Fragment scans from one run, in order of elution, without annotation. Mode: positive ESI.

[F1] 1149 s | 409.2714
57.0291 139
147.0320 138
229.0031 346
269.2061 122
271.0421 325
325.2490 319
353.2161 593
381.3741 351
391.3330 156
409.2690 999

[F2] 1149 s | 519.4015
83.0640 106
104.1200 196
123.1070 133
158.9821 881
160.0401 347
239.1750 144
381.4010 212
382.3690 999
460.3060 366
501.3420 91

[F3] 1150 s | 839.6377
86.0770 46
184.0880 508
184.9751 59
301.1980 49
413.1871 218
449.3231 999
656.4220 27

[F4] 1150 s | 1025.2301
384.9290 519
398.7881 300
426.8500 999
457.7370 319
468.8040 666
510.8651 551
514.7850 429
553.1860 411
580.9560 439
623.2070 347

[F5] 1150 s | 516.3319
85.1010 98
102.0971 999
119.1600 286
134.9610 98
403.1880 77
404.2630 152
414.2591 229
457.1130 63
460.2701 213
481.3420 72

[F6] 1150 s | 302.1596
54.9300 143
81.0360 132
95.0150 93
99.0741 999
102.0540 382
109.0960 108
123.1060 153
202.1120 109
213.2100 118
284.1000 89

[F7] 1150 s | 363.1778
57.0050 586
81.0031 116
82.9900 115
95.0470 119
123.1230 114
148.9881 999
201.9930 139
250.9621 966
284.7321 115
307.0920 661

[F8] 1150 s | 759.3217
184.0141 782
185.0291 87
281.2060 43
285.1430 33
286.2531 999
299.0520 63
359.8921 27
414.9510 39
416.0251 29
742.3041 250

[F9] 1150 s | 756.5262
85.9260 39
119.0720 63
184.0880 999
235.2300 52
311.2251 65
341.3031 59
368.3550 331
414.4111 66
571.7330 112
738.4430 44

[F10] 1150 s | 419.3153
56.9810 85
95.0470 74
109.0090 75
123.1000 92
171.1591 147
172.0901 128
271.1780 644
309.2800 124
365.2780 999
403.3470 136

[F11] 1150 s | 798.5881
70.9901 121
149.0340 999
167.0090 306
184.0311 266
277.1330 27
279.0661 51
391.2860 25
413.2110 25

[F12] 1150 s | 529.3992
86.0120 51
87.0291 36
104.1090 826
105.0740 204
184.0170 999
184.9861 250
347.2860 36
418.2570 47
474.2650 31
512.4000 253

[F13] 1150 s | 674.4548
72.0591 53
81.0240 64
82.0920 39
100.0301 416
138.1591 97
142.0990 319
156.0910 999
170.1320 222
200.1691 761
674.4641 510

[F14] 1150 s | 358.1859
55.0141 70
56.9401 50
71.0250 27
81.0810 25
99.0250 999
115.0960 76
121.0500 31
177.0300 71
225.1500 51
269.0960 149

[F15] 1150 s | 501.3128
56.9240 20
74.0160 62
88.0360 21
137.0170 21
159.0051 130
277.1111 51
333.1700 282
381.3140 112
389.2300 846
445.2340 999

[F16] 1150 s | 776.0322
311.2420 502
312.2780 460
384.7290 359
468.9050 656
510.8690 999
514.8831 446
542.8950 444
578.8420 298
605.9581 400
716.0421 496

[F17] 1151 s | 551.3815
104.0981 542
149.0310 100
221.1430 212
222.0430 127
224.9491 154
239.0330 325
240.0360 199
296.0630 100
370.1110 93
492.2990 999

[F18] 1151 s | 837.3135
81.1030 999
83.1121 386
95.1040 740
97.0450 352
109.9650 299
123.0600 637
138.0840 471
183.8981 452
184.2191 550
354.6720 382

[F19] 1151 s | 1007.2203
356.7430 590
384.7930 999
426.7170 442
468.7970 797
483.7860 298
510.7670 512
511.0970 363
525.9070 897
552.9670 930
623.1251 354

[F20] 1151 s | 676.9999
357.7480 301
384.6950 261
385.6960 292
426.7131 273
427.7410 364
442.7121 317
469.8541 919
512.0311 692
526.9520 378
553.9890 999

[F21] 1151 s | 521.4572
104.1060 728
105.1161 271
184.1550 999
185.0441 337
234.1790 502
299.0301 111
332.3070 670
461.4581 85
486.4490 313
503.3520 299

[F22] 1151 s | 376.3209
57.0420 243
71.0390 147
81.0321 179
85.0920 155
95.0250 261
97.1201 183
109.0540 175
123.1210 136
267.2411 217
341.2910 999

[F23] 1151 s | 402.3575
98.9911 999
148.9780 153
167.0480 147
221.0410 340
225.0421 753
227.0011 110
239.0681 436
295.0821 488
299.0261 226
313.0691 164

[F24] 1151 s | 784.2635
123.1441 103
138.0411 198
184.0630 999
263.1870 269
267.2801 139
287.3430 102
306.2640 136
307.1390 202
394.3051 147
413.2401 99

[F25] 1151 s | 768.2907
81.0731 101
95.0641 195
123.1091 115
184.0511 999
202.1040 90
310.2381 242
311.3130 450
379.0201 96
379.3690 167
413.3060 241

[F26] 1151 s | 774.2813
81.0000 104
83.1100 182
97.0670 135
109.0620 238
123.0461 104
184.1120 82
250.2350 88
310.3441 545
311.2971 999
509.9441 129

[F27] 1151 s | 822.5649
86.0981 59
95.0680 39
184.0150 999
308.2511 26
567.9581 125
584.0530 23
763.5521 20
804.5941 57

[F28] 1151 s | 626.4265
123.1010 302
221.0351 429
223.1750 333
224.9450 451
239.0190 663
241.0791 291
295.1010 303
297.1371 328
368.3930 999
436.4660 375

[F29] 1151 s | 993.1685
148.9700 925
412.6650 390
426.8630 438
469.7561 340
496.7770 582
511.8071 471
525.7810 376
538.9230 999
620.7000 614
621.1300 364

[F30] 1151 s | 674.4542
100.0571 409
101.0770 72
138.0800 78
142.0921 310
143.0970 94
156.0820 999
157.1120 328
170.1241 203
200.2041 619
201.1550 300

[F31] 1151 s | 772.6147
71.0581 61
85.0190 73
86.0550 56
89.0640 469
97.1021 52
133.1001 292
177.1510 113
184.0760 999
239.0790 48
414.3610 63

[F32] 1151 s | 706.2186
69.0270 297
83.0650 205
97.0611 258
126.0481 145
184.0580 875
228.2280 239
490.0490 999
533.9260 579
644.1851 283
688.1630 411

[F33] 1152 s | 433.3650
56.9430 52
71.0730 93
85.1121 62
119.0530 470
135.0780 194
136.1241 76
149.0320 94
377.2480 283
415.3940 111
433.3690 999

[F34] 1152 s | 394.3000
56.9271 143
71.0110 143
85.0490 108
89.0741 86
133.0540 98
148.9670 378
149.9370 401
151.0190 544
152.0011 214
394.3010 999

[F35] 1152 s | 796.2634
86.0070 54
111.0021 44
184.0531 999
200.9800 33
495.8651 38
518.2930 34
613.4830 329
613.8850 96
737.5151 154
778.4890 39

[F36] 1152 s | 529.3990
83.0900 85
85.1100 70
97.0380 75
104.0891 785
111.1301 84
165.0361 78
184.0630 999
244.9830 410
510.4420 223
511.4210 287

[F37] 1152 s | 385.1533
148.9960 340
223.0900 305
225.0860 546
226.0311 300
227.0150 999
239.1060 284
241.0540 383
275.1360 318
327.2500 358
331.1490 783

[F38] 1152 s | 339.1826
56.9941 283
68.9890 188
81.0151 116
83.0920 195
95.0761 139
97.1030 223
121.1220 135
175.0701 185
283.1421 999
321.2120 159

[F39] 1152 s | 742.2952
183.9780 180
184.9920 41
286.2800 899
287.2331 999
353.1490 59
411.8500 54
538.1761 39
658.9630 47
701.0740 84
725.4700 46

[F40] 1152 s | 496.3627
83.1171 58
86.0871 50
100.1171 51
104.1380 648
182.1680 51
184.0551 999
258.1530 23
313.2780 31
396.3680 99
478.3830 147

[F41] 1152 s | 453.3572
66.9770 532
71.0061 289
81.0281 237
83.0350 272
85.0531 375
95.0461 516
109.0721 251
397.4091 442
417.4110 999
435.2241 245

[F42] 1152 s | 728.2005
149.1100 222
183.9730 999
250.1490 238
285.2340 272
341.2970 336
418.7550 254
485.5441 231
487.5611 221
509.1590 225
528.3240 217

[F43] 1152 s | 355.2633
56.9751 465
73.0131 671
91.0370 730
95.0041 165
109.0711 167
243.1481 334
249.1581 169
268.9440 192
285.0381 999
299.1750 211

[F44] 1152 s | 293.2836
81.0360 217
85.0990 151
95.0931 185
123.1660 162
124.0680 140
161.1310 471
165.0060 215
203.1480 372
221.0910 999
276.1440 187

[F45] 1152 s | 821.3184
135.0111 402
149.0711 239
184.0960 999
246.9770 223
265.1600 504
290.3170 213
308.3350 304
310.3600 201
638.2310 201
786.2711 619

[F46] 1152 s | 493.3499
85.0510 50
95.0560 29
102.1320 472
103.1300 111
123.1400 26
337.2501 30
364.1960 40
475.4471 61
476.2540 31
493.3470 999

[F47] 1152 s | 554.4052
102.1040 24
123.0960 151
216.1171 31
283.2831 100
300.3530 34
340.3660 999
366.3700 41
413.2970 33

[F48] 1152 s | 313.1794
56.9781 169
71.0960 22
91.1011 999
99.0721 22
148.9641 450
225.0701 50
257.0481 62

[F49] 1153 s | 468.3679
93.0331 63
104.1040 20
123.0581 43
141.0150 198
174.0840 32
184.0710 52
202.0600 999
311.3070 24
328.3040 23
368.3890 130

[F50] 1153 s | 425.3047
56.9300 372
95.1150 114
257.0941 238
271.2271 369
299.2461 535
313.1671 585
341.1950 120
369.2801 999
397.2550 196
407.4490 122

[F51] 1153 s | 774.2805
97.0940 122
183.9911 172
294.2380 219
426.8260 117
476.0610 999
510.9610 185
520.0610 971
542.8470 130
716.0140 162
758.3420 238

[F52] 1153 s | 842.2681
124.9271 229
183.9901 664
572.1590 545
613.1710 212
656.2161 542
659.3630 304
672.1440 571
684.1091 999
712.1070 463
824.5080 250

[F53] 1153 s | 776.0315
427.9170 331
476.1631 537
511.9400 934
515.7220 442
520.0630 999
520.9750 504
543.9431 594
579.9280 408
606.9760 516
716.9280 345

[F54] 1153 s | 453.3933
57.0190 264
67.0110 565
71.0070 387
85.0840 426
95.1130 562
97.1060 312
109.1030 263
397.2220 454
417.4060 999
435.3720 452

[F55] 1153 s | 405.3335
57.0331 113
71.0471 187
81.0320 41
85.0711 44
95.0760 57
109.1211 50
149.0410 149
226.9970 42
387.4380 51
405.3311 999

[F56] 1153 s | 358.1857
56.9851 846
71.0360 550
81.0760 321
83.1081 265
85.0421 440
95.0480 485
97.0530 314
99.0630 999
100.0700 412
341.3741 797

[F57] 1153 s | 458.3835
127.0731 999
153.1600 189
159.0260 731
181.0800 468
185.0141 155
199.0341 284
203.1730 406
308.3030 443
381.3250 675
402.2331 900

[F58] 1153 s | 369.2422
57.0080 100
73.0630 75
149.0401 875
166.9760 805
225.0390 81
257.0970 73
281.0740 197
298.9790 999
313.1591 145
327.0930 162

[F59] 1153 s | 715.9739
356.6790 254
384.8260 688
426.7950 814
441.7890 323
468.8760 542
483.8530 353
510.8730 999
542.9930 385
578.9750 398
605.9850 417

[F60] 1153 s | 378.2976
80.9960 53
95.1240 45
105.0950 102
109.1091 35
134.9681 39
322.0701 66
336.0551 116
343.3590 59
360.1530 52
378.2940 999

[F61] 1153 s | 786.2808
80.9920 134
95.0150 136
140.0710 111
184.0470 999
184.9990 166
266.2001 123
290.1780 120
291.2861 218
308.2250 204
309.3090 552

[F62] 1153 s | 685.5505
195.0781 101
225.0851 54
311.2090 74
327.2060 170
340.0440 50
355.0611 47
359.0730 74
385.2760 126
386.2650 97
570.5740 999

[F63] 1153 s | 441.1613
99.0530 999
158.9750 630
265.3120 241
311.1451 454
329.1530 333
341.3400 243
352.1200 369
367.1970 406
381.3130 516
385.2690 437

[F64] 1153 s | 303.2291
56.9291 605
68.9801 713
99.0100 999
121.1020 496
123.0430 564
135.0181 495
145.0901 613
149.0100 459
257.2620 509
285.0660 711

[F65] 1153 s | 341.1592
56.9981 999
69.0120 194
71.0390 607
73.0191 371
81.0091 272
85.0670 461
90.9840 322
99.0041 622
109.0881 222
285.2520 233

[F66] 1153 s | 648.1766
145.0680 47
163.0541 55
170.0990 76
184.0500 999
187.8280 45
188.1561 812
367.1760 64
506.0251 55
579.4221 47
587.8990 52

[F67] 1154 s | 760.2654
81.0400 51
95.1230 89
109.1131 100
123.0240 53
127.1271 146
184.0621 281
221.2400 50
239.2700 125
264.1371 58
282.2631 999

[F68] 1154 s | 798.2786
71.0281 97
102.0941 28
148.9920 603
167.0530 183
183.9760 999
279.1871 58
615.5901 52
637.7620 41
739.5021 34
789.8851 26

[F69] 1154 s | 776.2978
97.0730 188
184.0930 206
282.2791 231
295.3360 350
475.9660 999
476.9780 327
511.8390 187
519.9650 638
520.9100 410
759.2050 227

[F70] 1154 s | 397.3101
56.9850 781
69.0210 755
70.9430 677
81.0420 696
83.0550 816
95.0471 999
109.1240 850
119.0900 984
140.0850 822
158.0240 855

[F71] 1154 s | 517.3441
57.0291 107
151.0331 45
255.1021 87
291.1330 216
347.2151 999
385.2890 102
403.2331 397
405.2770 358
441.2740 253
461.2801 347

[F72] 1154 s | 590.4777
88.9771 80
133.0381 107
161.0720 70
172.9860 72
184.0790 60
253.1010 74
291.2340 73
355.3980 188
365.3030 999
383.3690 939

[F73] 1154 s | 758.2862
83.0010 46
97.0850 38
184.1171 999
280.2861 38
299.1140 144
354.9991 61
359.2230 37
429.1380 37
476.0730 370
519.9191 263

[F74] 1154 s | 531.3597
104.1291 33
184.0291 35
345.1841 37
401.2350 372
457.3250 999
475.3260 20
513.4430 226

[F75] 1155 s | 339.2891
57.0161 224
68.9990 189
81.0451 133
83.0731 145
97.0611 159
121.0890 131
175.0280 116
185.0650 106
283.1371 999
321.2300 113

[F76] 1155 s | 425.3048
56.9861 353
229.0640 447
258.0040 197
271.0370 180
299.0660 126
300.2770 373
313.2150 293
314.1771 601
369.2241 140
370.2531 999

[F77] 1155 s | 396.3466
56.9610 67
95.0880 49
97.0360 68
101.0451 59
109.0930 50
140.1420 999
158.0961 979
336.2121 58
337.4120 47
340.0410 53

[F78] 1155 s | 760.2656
81.0490 75
109.0890 94
127.1021 226
128.0860 88
184.1250 191
222.1171 71
239.1601 134
240.1870 142
282.2270 677
283.2890 999

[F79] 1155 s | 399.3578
57.0160 171
71.0401 106
86.0270 999
101.0240 105
104.0831 115
111.1160 150
129.0870 87
199.0540 146
357.7340 104
381.3400 83

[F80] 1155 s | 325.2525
56.9530 793
69.0000 420
70.9670 494
83.0480 304
85.0240 338
95.1240 499
97.0570 472
213.0190 476
269.1000 999
307.2111 509

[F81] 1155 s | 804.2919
81.0500 203
184.0970 335
280.1841 416
282.2410 209
308.3110 245
310.3781 560
326.3140 338
413.3410 909
414.3330 999
621.6721 263

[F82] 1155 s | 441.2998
57.0071 330
99.0411 999
158.9910 617
265.2690 290
311.1490 698
329.2231 518
357.2671 306
367.2921 651
381.3411 676
385.2881 574

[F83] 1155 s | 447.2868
57.0201 193
71.0611 226
73.0611 157
91.0280 161
99.0630 242
148.9660 999
167.0350 215
361.0510 607
391.1981 627
429.3500 247

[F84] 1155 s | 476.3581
148.9951 533
166.9731 445
199.2310 602
221.1190 788
225.0390 721
238.9700 999
295.0450 698
299.0890 835
369.1060 718
381.2480 697

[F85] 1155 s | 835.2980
81.0030 172
95.0190 999
97.0621 138
148.9891 138
184.0920 285
211.2520 424
356.1020 165
357.0050 177
384.7321 185
553.2241 152

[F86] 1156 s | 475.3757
56.9400 53
95.0580 52
108.9551 54
123.0360 59
251.0950 53
307.0911 396
363.1941 999
419.2400 345
439.4000 89
457.3380 127

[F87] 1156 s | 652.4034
141.0190 89
183.9980 300
265.0661 273
405.4471 138
447.4790 102
487.3351 627
487.8280 212
599.5030 140
605.4171 999
607.5060 87

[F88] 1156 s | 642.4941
95.0771 236
109.1130 153
173.0101 129
362.3701 118
369.2910 999
439.2840 91
445.3000 170
453.3820 695
467.3850 887
540.4160 152

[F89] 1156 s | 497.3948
86.0340 41
105.0930 137
184.1091 999
185.1160 213
202.1690 24
314.2780 26
441.3330 72
479.3411 167

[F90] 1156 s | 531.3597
104.0260 22
119.1261 36
346.2600 45
401.1681 83
402.2600 371
457.2281 174
457.8760 24
458.3701 999
476.3430 30
514.4280 247

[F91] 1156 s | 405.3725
57.0381 791
66.9501 450
81.0510 999
83.0531 382
85.0360 404
95.0451 985
109.1360 566
123.0790 592
148.9200 772
293.1510 859

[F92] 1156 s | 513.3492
345.1000 64
401.2420 409
457.3610 999

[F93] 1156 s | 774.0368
82.9880 220
95.0041 170
97.1160 176
109.1361 156
184.0910 207
296.2440 571
310.2801 999
466.8990 169
508.9060 253
714.1030 186

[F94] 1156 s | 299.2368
54.9870 213
56.9750 530
68.9990 218
71.0370 227
83.0670 313
95.0041 301
97.1040 231
109.1191 227
281.0660 999
283.0020 326

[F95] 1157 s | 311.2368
57.0671 342
69.0030 174
73.0420 213
81.0620 121
83.0980 175
91.0010 168
221.0880 744
225.0550 402
227.0320 124
239.0070 999

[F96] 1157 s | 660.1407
83.0580 245
139.1351 518
164.0430 115
182.0820 999
451.7101 153
508.6870 169
520.1250 114
535.7550 140
617.6620 143
618.0350 135

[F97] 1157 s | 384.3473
57.0050 277
95.1100 265
111.1030 317
123.1000 269
128.0740 386
271.1490 420
272.0840 515
338.4030 626
357.0291 370
366.3250 999

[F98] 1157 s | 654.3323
184.0421 63
325.2720 37
525.2120 218
581.3101 999
583.4830 27
636.2740 26
637.3380 789

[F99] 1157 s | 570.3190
71.0650 510
85.0540 538
89.0870 521
95.0490 583
109.0240 596
111.1380 528
184.0920 679
272.1741 520
292.3100 999
310.2400 906

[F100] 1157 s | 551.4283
104.1060 549
221.0540 334
222.0051 274
225.0380 240
225.9410 181
239.0180 475
240.0081 328
296.1300 187
370.1240 208
492.3800 999

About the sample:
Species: Homo sapiens
Instrument: Orbitrap Eclipse
Sample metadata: material: plasma (NIST SRM 1950 reference material); method: MS/MS in quadrupole linear ion trap
Dataset: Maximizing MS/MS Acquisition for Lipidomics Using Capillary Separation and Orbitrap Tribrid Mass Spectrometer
